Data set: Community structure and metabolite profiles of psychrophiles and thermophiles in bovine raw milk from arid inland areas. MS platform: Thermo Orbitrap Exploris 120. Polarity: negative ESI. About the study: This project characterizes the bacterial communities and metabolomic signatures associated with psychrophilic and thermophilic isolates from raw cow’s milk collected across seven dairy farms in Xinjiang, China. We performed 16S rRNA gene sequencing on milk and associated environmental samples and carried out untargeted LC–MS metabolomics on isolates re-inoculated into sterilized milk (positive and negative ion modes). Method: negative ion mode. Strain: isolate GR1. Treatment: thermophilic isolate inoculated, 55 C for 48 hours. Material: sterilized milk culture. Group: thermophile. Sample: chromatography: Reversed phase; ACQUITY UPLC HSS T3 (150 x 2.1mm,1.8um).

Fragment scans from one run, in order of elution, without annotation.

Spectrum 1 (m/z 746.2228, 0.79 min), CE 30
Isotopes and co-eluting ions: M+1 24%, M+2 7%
# Mass, INTENSITY
500.2868, 100
219.0564, 95
631.7728, 93
94.8964, 84

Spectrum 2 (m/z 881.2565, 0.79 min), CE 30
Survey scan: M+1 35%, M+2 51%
# Mass, INTENSITY
503.1650, 100
114.9297, 59

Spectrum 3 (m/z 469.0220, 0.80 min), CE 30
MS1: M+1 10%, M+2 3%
# Mass, INTENSITY
126.9054, 100

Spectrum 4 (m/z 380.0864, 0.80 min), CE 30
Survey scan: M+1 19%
# Mass, INTENSITY
236.8871, 100
137.2083, 99
376.1072, 97
69.4584, 87
152.3759, 84

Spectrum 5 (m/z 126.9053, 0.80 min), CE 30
# Mass, INTENSITY
126.9055, 100
56.1627, 2
57.8287, 2
45.6051, 2
49.1831, 2

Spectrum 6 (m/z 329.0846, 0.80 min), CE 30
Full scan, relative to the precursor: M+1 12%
# Mass, INTENSITY
61.9885, 100
236.1351, 16
58.4467, 15
206.3005, 15
72.8567, 14
201.0801, 14

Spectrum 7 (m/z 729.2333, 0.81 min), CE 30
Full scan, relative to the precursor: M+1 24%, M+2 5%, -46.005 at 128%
# Mass, INTENSITY
341.1098, 100
170.0463, 39
117.4058, 39
135.0745, 38
81.2766, 35
89.3267, 34
196.7278, 33
85.6099, 32

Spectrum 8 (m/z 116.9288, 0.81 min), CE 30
# Mass, INTENSITY
116.9289, 100
73.0298, 6

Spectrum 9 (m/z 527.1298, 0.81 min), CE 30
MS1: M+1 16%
# Mass, INTENSITY
185.0131, 100
184.9807, 8
287.4133, 7
60.5233, 7

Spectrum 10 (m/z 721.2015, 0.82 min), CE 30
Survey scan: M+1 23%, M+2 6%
# Mass, INTENSITY
379.0835, 100
163.0231, 70
134.8853, 59
625.7784, 54

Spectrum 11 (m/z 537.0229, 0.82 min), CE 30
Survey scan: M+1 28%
# Mass, INTENSITY
194.9071, 100
478.9734, 72
128.6513, 62
125.4684, 59
66.5788, 56
174.6506, 56
94.5355, 54

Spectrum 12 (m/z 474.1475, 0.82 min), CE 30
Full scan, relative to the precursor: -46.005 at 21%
# Mass, INTENSITY
319.2214, 100
169.1729, 88
70.0676, 81
118.1020, 76

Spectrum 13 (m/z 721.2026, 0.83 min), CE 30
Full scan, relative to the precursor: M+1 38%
# Mass, INTENSITY
538.7632, 100
123.5269, 99
621.2221, 88
180.9995, 81

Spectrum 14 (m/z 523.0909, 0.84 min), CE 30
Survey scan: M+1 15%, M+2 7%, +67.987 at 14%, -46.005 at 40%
# Mass, INTENSITY
112.9863, 100
91.6419, 25
64.7296, 24
242.8682, 23
292.8274, 23
62.1410, 23
96.8140, 22
233.4242, 21
70.4014, 21
176.7182, 20

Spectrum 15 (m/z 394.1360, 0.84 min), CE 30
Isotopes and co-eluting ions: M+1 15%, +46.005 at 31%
# Mass, INTENSITY
274.7265, 100
55.1023, 91
130.8002, 84
71.1224, 81
100.0585, 79
234.3511, 76
80.4438, 75
205.9493, 74
85.1413, 73
56.7141, 72
142.5907, 72
95.6938, 70

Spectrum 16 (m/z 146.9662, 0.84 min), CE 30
# Mass, INTENSITY
61.9886, 100
146.9669, 5
86.7730, 5
63.5690, 4
56.1738, 4
56.2124, 4

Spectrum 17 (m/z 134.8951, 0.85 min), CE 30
# Mass, INTENSITY
134.8952, 100
92.0256, 1
130.1747, 1
73.9987, 1

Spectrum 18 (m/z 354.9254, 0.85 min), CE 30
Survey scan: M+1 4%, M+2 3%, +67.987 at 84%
# Mass, INTENSITY
218.9498, 100
112.9862, 27
250.2619, 13
117.9779, 13
96.1004, 12
218.9718, 11

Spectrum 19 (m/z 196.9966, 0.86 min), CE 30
# Mass, INTENSITY
87.0037, 100
86.0074, 8
196.9967, 2

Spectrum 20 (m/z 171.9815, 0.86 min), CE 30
# Mass, INTENSITY
87.0037, 100
86.0075, 13
162.0162, 6
108.9039, 6
122.9636, 6

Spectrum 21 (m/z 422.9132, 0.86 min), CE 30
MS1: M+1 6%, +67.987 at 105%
# Mass, INTENSITY
218.9504, 100
367.2017, 14
368.1527, 14
141.0379, 13
139.9366, 12

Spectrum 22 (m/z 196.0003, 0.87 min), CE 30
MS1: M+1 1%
# Mass, INTENSITY
87.0037, 100
86.0073, 53
196.0004, 2

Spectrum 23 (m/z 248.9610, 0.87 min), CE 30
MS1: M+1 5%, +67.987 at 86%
# Mass, INTENSITY
112.9864, 100
87.0040, 65
66.6311, 32
54.3535, 30
51.3698, 29
193.6505, 29
95.5131, 27
63.1656, 25

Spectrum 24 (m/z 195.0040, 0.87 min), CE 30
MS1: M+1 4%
# Mass, INTENSITY
86.0074, 100
87.0037, 53

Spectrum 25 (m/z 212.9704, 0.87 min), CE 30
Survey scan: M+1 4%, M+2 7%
# Mass, INTENSITY
87.0037, 100
86.0074, 11
78.8105, 3
167.8566, 3
111.5617, 3
104.3848, 3

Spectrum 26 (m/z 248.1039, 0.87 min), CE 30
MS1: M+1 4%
# Mass, INTENSITY
87.0039, 100
112.9863, 34
97.0220, 27
94.8212, 24
139.4271, 22

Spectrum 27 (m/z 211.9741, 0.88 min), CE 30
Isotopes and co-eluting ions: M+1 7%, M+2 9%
# Mass, INTENSITY
87.0037, 100
86.0073, 48

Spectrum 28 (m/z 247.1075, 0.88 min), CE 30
# Mass, INTENSITY
87.0033, 100
84.4140, 69
70.7217, 68
180.9215, 66

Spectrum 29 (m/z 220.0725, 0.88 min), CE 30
# Mass, INTENSITY
87.0040, 100
104.5023, 53
108.9983, 52
202.6084, 51
150.5501, 48

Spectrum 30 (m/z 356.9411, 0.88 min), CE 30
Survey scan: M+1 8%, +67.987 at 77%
# Mass, INTENSITY
112.9860, 100
50.7561, 4
193.9056, 4
59.3108, 4
128.6486, 4
57.3600, 4
166.5091, 4
164.9495, 4
